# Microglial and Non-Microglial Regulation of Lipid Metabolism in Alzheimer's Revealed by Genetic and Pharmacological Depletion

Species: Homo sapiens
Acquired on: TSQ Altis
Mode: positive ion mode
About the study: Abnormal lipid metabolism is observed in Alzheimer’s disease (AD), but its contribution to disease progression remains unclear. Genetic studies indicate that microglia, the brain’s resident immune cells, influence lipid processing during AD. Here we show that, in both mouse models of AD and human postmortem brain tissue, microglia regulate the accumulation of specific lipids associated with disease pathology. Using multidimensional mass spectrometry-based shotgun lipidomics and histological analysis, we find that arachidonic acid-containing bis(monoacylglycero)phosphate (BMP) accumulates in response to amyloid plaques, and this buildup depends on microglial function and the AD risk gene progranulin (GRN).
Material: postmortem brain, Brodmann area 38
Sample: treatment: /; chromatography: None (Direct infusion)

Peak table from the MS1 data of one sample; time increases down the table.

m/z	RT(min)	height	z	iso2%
940.2	5.95	2.1e5	-	-
726.0	5.96	2.4e5	-	-
626.4	5.96	2.2e5	-	-
978.2	5.96	2.1e5	-	-
643.8	5.97	1.7e5	-	-
968.9	5.97	1.6e5	-	-
935.5	5.99	2.4e5	-	-
829.2	5.99	2.1e5	-	-
882.7	6.00	2.6e5	-	-
990.2	6.00	2.6e5	-	-
844.2	6.00	2.5e5	-	-
624.5	6.00	2.4e5	-	-
893.8	6.00	2.2e5	-	-
976.7	6.00	2.1e5	-	-
999.0	6.00	2.0e5	-	-
879.1	6.01	2.4e5	-	-
859.8	6.01	2.2e5	-	-
926.1	6.01	2.2e5	-	-
628.1	6.03	2.5e5	-	-
895.5	6.03	2.4e5	-	-
901.2	6.03	2.3e5	-	-
995.9	6.04	2.5e5	-	-
964.8	6.04	2.3e5	-	-
977.2	6.04	2.2e5	-	-
635.5	6.05	2.4e5	-	-
911.3	6.05	2.1e5	-	-
623.8	6.07	2.4e5	-	-
983.5	6.07	2.2e5	-	-
811.1	6.07	2.2e5	-	-
897.2	6.08	2.4e5	-	-
905.2	6.08	2.2e5	-	-
955.4	6.08	2.2e5	-	-
991.3	6.08	2.0e5	-	-
885.8	6.09	2.5e5	-	-
831.3	6.09	1.7e5	-	-
978.5	6.11	2.4e5	-	-
855.1	6.12	2.5e5	1	-
968.0	6.12	2.4e5	1	-
881.9	6.12	2.3e5	-	-
936.1	6.12	2.3e5	-	-
920.2	6.12	2.3e5	-	-
989.0	6.12	2.2e5	-	-
925.3	6.12	1.6e5	-	-
642.0	6.13	2.6e5	-	-
721.2	6.13	2.6e5	-	-
822.0	6.13	2.4e5	-	-
857.9	6.13	2.4e5	-	-
676.9	6.13	2.3e5	-	-
875.8	6.15	2.5e5	-	-
953.4	6.15	2.4e5	-	-
964.4	6.15	2.1e5	-	-
981.0	6.15	2.0e5	-	-
994.9	6.15	1.9e5	-	-
892.1	6.16	2.3e5	-	-
868.1	6.17	2.5e5	-	-
996.3	6.17	2.2e5	-	-
917.1	6.17	2.1e5	-	-
974.4	6.19	2.6e5	1	-
824.8	6.19	2.5e5	-	-
919.8	6.19	2.1e5	-	-
977.0	6.20	2.5e5	-	-
965.3	6.20	2.4e5	-	-
911.3	6.21	2.5e5	-	-
967.5	6.23	2.4e5	-	-
924.8	6.23	2.3e5	-	-
992.3	6.23	1.9e5	-	-
937.3	6.23	1.6e5	-	-
716.5	6.24	2.5e5	-	-
952.7	6.24	2.4e5	-	-
610.2	6.24	2.4e5	-	-
974.1	6.24	2.4e5	-	-
920.5	6.24	2.4e5	-	-
896.2	6.24	2.3e5	-	-
889.0	6.24	2.1e5	-	-
943.2	6.24	1.9e5	-	-
891.3	6.25	2.4e5	-	-
985.1	6.25	2.4e5	-	-
956.3	6.25	2.4e5	-	-
977.6	6.25	2.1e5	-	-
627.6	6.27	2.5e5	-	-
954.4	6.27	2.4e5	-	-
744.0	6.27	2.4e5	-	-
888.2	6.27	1.8e5	-	-
658.4	6.28	2.4e5	-	-
637.8	6.28	2.2e5	-	-
987.3	6.28	2.0e5	-	-
633.0	6.29	2.6e5	-	-
953.7	6.29	2.5e5	-	-
617.8	6.29	2.5e5	-	-
619.5	6.29	2.5e5	-	-
654.1	6.29	2.4e5	-	-
997.1	6.29	2.1e5	-	-
992.6	6.29	1.7e5	-	-
613.9	6.31	2.4e5	-	-
887.7	6.31	2.3e5	-	-
884.9	6.31	2.2e5	-	-
690.7	6.31	1.9e5	-	-
703.1	6.32	2.6e5	-	-
874.4	6.32	2.5e5	-	-
623.5	6.32	2.4e5	-	-
